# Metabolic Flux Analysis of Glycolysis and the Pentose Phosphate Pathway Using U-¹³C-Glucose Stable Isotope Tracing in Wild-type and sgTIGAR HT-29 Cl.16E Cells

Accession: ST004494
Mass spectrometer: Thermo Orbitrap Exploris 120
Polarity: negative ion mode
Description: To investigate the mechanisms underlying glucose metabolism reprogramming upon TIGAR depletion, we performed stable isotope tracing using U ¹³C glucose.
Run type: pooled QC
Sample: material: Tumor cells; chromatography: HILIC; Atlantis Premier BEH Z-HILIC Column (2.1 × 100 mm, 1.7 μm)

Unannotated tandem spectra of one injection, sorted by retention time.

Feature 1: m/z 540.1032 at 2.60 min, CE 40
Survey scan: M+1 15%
61.9884 (34), 72.8982 (33), 130.0875 (69), 186.0507 (32), 201.0713 (240), 202.0788 (999), 203.0863 (871), 212.0904 (33), 333.0396 (40)

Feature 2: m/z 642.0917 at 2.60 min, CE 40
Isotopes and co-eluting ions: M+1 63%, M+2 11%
94.9973 (48), 201.0717 (284), 202.0788 (999), 203.0868 (884), 213.2318 (32), 239.2899 (35), 493.1872 (33), 544.0667 (35)

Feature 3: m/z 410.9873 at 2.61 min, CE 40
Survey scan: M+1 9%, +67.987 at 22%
59.0141 (133), 117.8466 (30), 141.0172 (64), 201.0718 (308), 202.0559 (67), 202.0788 (999), 203.0871 (780), 246.9818 (71)

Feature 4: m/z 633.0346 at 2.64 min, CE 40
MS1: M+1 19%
141.0172 (39), 201.0712 (254), 202.0788 (999), 203.0871 (893)

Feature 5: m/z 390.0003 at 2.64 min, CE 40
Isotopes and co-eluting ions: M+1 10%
61.9884 (92), 143.9918 (35), 201.0718 (283), 202.0788 (999), 203.0869 (862)

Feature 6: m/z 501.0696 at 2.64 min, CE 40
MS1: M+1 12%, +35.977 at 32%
201.0712 (282), 202.0788 (999), 203.0869 (882), 247.0320 (31)

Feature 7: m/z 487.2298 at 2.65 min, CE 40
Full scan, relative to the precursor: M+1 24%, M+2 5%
59.0138 (46), 201.0716 (256), 202.0788 (999), 203.0869 (807)

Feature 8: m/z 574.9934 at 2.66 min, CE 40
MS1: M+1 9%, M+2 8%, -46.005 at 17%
201.0714 (260), 202.0788 (999), 203.0869 (794)

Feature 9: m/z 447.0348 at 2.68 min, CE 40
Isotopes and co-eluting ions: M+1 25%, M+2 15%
59.0140 (68), 201.0257 (127), 201.0714 (238), 202.0788 (999), 203.0869 (802)

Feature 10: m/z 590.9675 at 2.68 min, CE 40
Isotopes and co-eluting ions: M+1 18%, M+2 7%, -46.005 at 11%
141.0174 (35), 201.0718 (245), 202.0788 (999), 202.9789 (35), 203.0868 (793), 246.9812 (42)

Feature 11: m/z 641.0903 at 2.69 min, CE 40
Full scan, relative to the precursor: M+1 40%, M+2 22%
61.9886 (33), 201.0715 (272), 202.0788 (999), 203.0513 (32), 203.0869 (861)

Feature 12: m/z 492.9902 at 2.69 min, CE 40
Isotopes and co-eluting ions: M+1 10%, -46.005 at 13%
201.0712 (304), 202.0788 (999), 203.0869 (745), 328.9827 (48)
